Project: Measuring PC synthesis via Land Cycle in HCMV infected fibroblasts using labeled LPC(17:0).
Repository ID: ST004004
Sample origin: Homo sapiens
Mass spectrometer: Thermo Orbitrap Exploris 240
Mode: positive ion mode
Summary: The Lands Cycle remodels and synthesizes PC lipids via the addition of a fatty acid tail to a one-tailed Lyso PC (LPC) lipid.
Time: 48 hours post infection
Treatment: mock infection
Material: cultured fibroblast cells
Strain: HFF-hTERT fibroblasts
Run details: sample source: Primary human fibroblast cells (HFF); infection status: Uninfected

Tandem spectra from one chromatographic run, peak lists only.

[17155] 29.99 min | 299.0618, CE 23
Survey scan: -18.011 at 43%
299.0621 (999), 225.1275 (532), 199.8731 (501), 220.2536 (497), 57.0090 (471), 231.7896 (451)

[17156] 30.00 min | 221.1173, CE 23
221.1171 (999), 90.9767 (228), 55.0348 (49), 115.9297 (48), 143.9827 (47)

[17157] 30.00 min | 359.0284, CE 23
140.9158 (999), 232.3259 (954), 234.5794 (939), 73.4537 (877), 65.0178 (820), 66.8387 (804), 86.4296 (755), 273.7373 (738)

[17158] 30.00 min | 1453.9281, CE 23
202.0886 (999), 469.5672 (628), 662.8289 (602), 1258.2595 (559), 179.9461 (530)

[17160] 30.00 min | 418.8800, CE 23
156.0465 (999), 75.9732 (837), 141.0601 (804), 266.2757 (792), 50.9660 (707)
